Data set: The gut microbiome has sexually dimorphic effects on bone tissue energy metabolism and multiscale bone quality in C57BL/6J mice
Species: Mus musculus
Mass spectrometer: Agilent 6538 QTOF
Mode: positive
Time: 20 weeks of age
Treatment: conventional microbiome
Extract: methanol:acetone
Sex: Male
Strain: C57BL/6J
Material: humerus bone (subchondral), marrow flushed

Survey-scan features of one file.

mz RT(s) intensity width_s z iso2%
406.214 295 1.4e4 10 - -
115.048 295 1.1e4 11 - -
263.143 295 1.0e4 5 - -
132.075 296 1.4e6 11 1 1
241.152 296 2.0e4 14 - -
120.078 297 7.8e5 12 1 -
136.074 297 1.9e5 11 1 -
103.053 297 1.4e5 12 - -
208.112 297 1.1e5 10 1 -
203.135 297 9.0e4 10 1 -
166.083 297 5.2e4 12 - -
107.045 297 3.6e4 12 - -
182.075 297 3.1e4 15 - -
131.046 297 2.1e4 12 - -
387.277 297 2.1e4 8 - -
376.187 297 1.7e4 11 - -
105.043 297 1.5e4 12 - -
190.102 297 1.4e4 10 - -
150.072 297 1.3e4 7 - -
376.221 297 1.2e4 11 - -
123.042 299 1.0e5 11 - -
165.050 299 8.9e4 11 - -
310.218 299 4.8e4 12 - -
119.048 299 4.8e4 11 1 -
176.159 299 4.7e4 23 - -
118.082 299 3.2e4 12 - -
147.041 299 2.6e4 12 - -
310.169 299 2.4e4 7 - -
121.063 299 1.2e4 11 - -
226.043 299 1.1e4 11 - -
148.038 300 6.3e4 7 - -
288.209 300 4.9e4 8 1 -
354.244 300 4.4e4 7 - -
172.130 300 3.8e4 8 - -
133.028 300 2.8e4 11 - -
230.155 300 1.6e4 19 - -
291.151 300 1.5e4 10 - -
144.099 300 1.3e4 14 - -
100.109 302 1.1e5 18 1 -
398.270 302 2.1e4 11 - -
233.146 302 1.9e4 12 - -
129.098 302 1.5e4 7 - -
317.153 302 1.3e4 11 - -
322.196 302 1.1e4 10 - -
204.093 302 1.0e4 5 - -
158.114 303 2.3e4 18 - -
192.155 303 1.2e4 23 - -
365.293 304 9.0e4 8 1 -
229.976 304 1.6e4 14 - -
174.143 304 1.6e4 11 - -
169.983 304 1.5e4 25 - -
442.295 304 1.3e4 12 - -
229.149 306 1.2e5 19 - -
102.053 306 6.2e4 15 - -
214.003 306 2.8e4 14 - -
130.048 306 2.7e4 12 - -
192.020 306 2.6e4 11 - -
130.084 306 2.4e4 18 - -
485.351 306 2.2e4 10 1 -
220.090 306 2.1e4 10 - -
188.069 306 1.3e4 12 - -
274.196 307 3.7e4 14 1 -
436.209 307 2.5e4 8 2 -
849.434 307 1.4e4 8 - -
428.227 308 4.7e4 8 2 -
833.464 308 2.4e4 10 1 -
179.997 308 1.5e4 11 - -
120.063 308 1.1e4 12 - -
122.068 310 7.2e4 10 1 -
357.209 310 4.5e4 12 1 -
164.024 310 2.5e4 10 - -
144.045 310 2.4e4 8 - -
137.106 310 1.1e4 142 - -
124.082 312 1.2e6 84 1 -
138.101 312 9.3e4 19 - -
836.531 312 1.8e4 19 1 -
152.115 312 1.2e4 98 - -
150.012 314 1.3e4 10 - -
246.163 314 1.3e4 18 - -
112.895 314 1.0e4 22 - -
812.533 315 1.1e4 22 1 -
160.031 317 3.9e4 14 - -
176.007 317 1.1e4 7 - -
116.069 318 2.1e5 16 1 -
381.243 318 1.3e4 14 1 -
365.273 318 1.1e4 11 - -
194.112 319 4.1e4 16 - -
138.052 319 2.9e4 14 - -
590.285 319 1.1e4 7 - -
343.287 319 1.0e4 11 - -
296.044 321 1.6e4 16 - -
450.237 322 5.4e4 8 2 -
458.228 322 1.9e4 8 2 -
877.485 322 1.8e4 8 1 -
397.250 322 1.6e4 12 - -
158.114 323 1.1e5 18 1 -
207.010 323 1.6e4 16 - -
133.928 327 2.3e4 110 - -
475.321 327 1.1e4 8 - -
135.923 329 1.4e4 90 - -
